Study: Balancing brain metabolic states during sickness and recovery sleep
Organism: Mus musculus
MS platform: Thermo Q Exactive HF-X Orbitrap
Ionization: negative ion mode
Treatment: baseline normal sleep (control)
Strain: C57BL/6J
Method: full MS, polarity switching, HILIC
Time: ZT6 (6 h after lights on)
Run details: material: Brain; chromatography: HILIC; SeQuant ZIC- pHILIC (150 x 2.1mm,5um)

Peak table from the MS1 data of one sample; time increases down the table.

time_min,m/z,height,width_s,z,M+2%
6.32,138.0195,3.6e6,6,-,-
6.32,143.1076,3.3e6,11,-,-
6.32,87.0451,3.2e6,5,-,-
6.32,73.0294,2.0e6,11,-,-
6.32,95.9801,9.5e5,14,-,-
6.34,102.0559,7.4e5,25,-,-
6.34,410.1254,2.9e5,31,1,-
6.34,201.0419,2.1e5,29,-,-
6.34,470.0088,1.4e5,82,-,-
6.36,283.2641,2.2e6,195,-,-
6.36,172.9578,1.4e6,20,-,-
6.36,107.0362,5.2e5,5,-,-
6.36,132.0566,4.8e5,5,-,-
6.36,94.9901,3.6e5,11,-,-
6.36,154.9473,2.2e5,33,-,-
6.36,94.9734,1.8e5,12,-,-
6.36,148.0515,1.4e5,7,-,-
6.38,84.0090,1.3e6,12,-,-
6.40,138.0195,3.5e6,22,-,-
6.40,87.0451,3.4e6,24,-,-
6.40,129.0920,2.5e6,9,-,-
6.40,76.9700,8.1e5,33,-,-
6.40,151.0399,6.8e5,56,-,-
6.40,298.9627,1.6e5,29,-,-
6.42,380.9886,5.1e5,29,1,-
6.42,147.0297,2.4e5,11,-,-
6.44,219.1753,2.9e6,87,-,-
6.44,94.9900,3.7e5,3,-,-
6.46,95.9801,9.4e5,5,-,-
6.46,93.0013,8.2e5,161,-,-
6.46,112.9855,7.0e5,24,-,-
6.46,373.0027,6.1e5,24,-,-
6.46,328.0226,2.9e5,11,-,-
6.46,450.9801,1.9e5,22,-,-
6.46,273.8830,1.6e5,44,-,-
6.46,379.9922,1.4e5,29,-,-
6.48,106.0410,1.3e6,14,-,-
6.48,78.9590,5.2e5,22,-,-
6.48,91.0301,1.7e5,20,-,-
6.49,96.9696,3.8e6,7,-,-
6.49,96.9773,6.7e5,112,-,-
6.51,272.8831,7.8e5,51,-,-
6.53,194.9057,3.4e6,26,-,-
6.53,84.0090,1.2e6,8,-,-
6.53,195.9057,5.4e5,48,-,-
6.53,156.0533,2.4e5,14,-,-
6.53,153.0541,2.3e5,14,-,-
6.53,192.9112,1.7e5,45,-,-
6.55,73.0294,2.0e6,23,-,-
6.55,137.1044,1.3e6,7,-,-
6.55,76.9700,8.1e5,9,-,-
6.55,224.0129,1.7e5,14,-,-
6.57,143.1076,3.2e6,9,-,-
6.57,95.9801,9.7e5,10,-,-
6.61,196.0648,1.3e6,8,-,-
6.61,136.8915,1.2e6,8,-,-
6.61,147.0297,2.3e5,5,-,-
6.65,183.9471,2.7e5,39,-,-
6.65,167.8365,2.4e5,6,-,-
6.66,93.0345,3.6e6,10,-,-
6.66,130.9571,5.1e5,6,-,-
6.68,92.9279,6.0e5,7,-,-
6.68,155.0113,2.7e5,8,-,-
6.70,210.9315,2.4e6,12,-,-
6.70,174.9565,1.0e6,7,-,-
6.72,377.0407,1.8e5,9,-,-
6.72,187.0610,1.6e5,27,-,-
6.74,143.1076,3.2e6,8,-,-
6.74,196.0648,1.8e6,8,-,-
6.74,165.0192,9.7e5,43,-,-
6.74,167.8365,3.3e5,25,-,-
6.76,135.8946,7.3e5,12,-,-
6.78,187.0974,3.7e5,12,-,-
6.80,135.9449,8.7e5,80,-,-
6.80,172.9007,5.0e5,9,-,-
6.83,136.8915,2.6e6,14,-,-
6.83,84.0090,1.2e6,12,-,-
6.83,92.9279,1.2e6,9,-,-
6.83,89.0244,1.0e6,14,-,-
6.83,78.9590,5.7e5,12,-,-
6.83,169.8335,2.9e5,29,-,-
6.83,197.8078,2.8e5,6,-,-
6.83,189.0767,1.5e5,112,-,-
6.83,234.9229,1.5e5,23,-,-
6.83,364.8890,1.4e5,21,-,-
6.85,123.0215,8.8e5,53,-,-
6.85,135.8946,8.8e5,9,-,-
6.85,132.8677,3.7e5,21,-,-
6.87,196.0648,2.7e6,8,-,-
6.87,85.0294,4.9e5,239,-,-
6.87,98.9590,1.7e5,19,-,-
6.87,457.1451,1.7e5,29,-,-
6.87,216.0360,1.4e5,17,-,-
6.89,209.9340,1.1e6,16,1,36
6.89,273.1011,2.1e5,21,-,-
6.91,174.9565,1.3e6,6,-,-
6.91,94.9906,4.7e5,10,-,-
6.91,212.9284,3.0e5,21,-,-
6.91,96.9724,3.0e5,6,-,-
6.91,98.9744,2.9e5,14,-,-
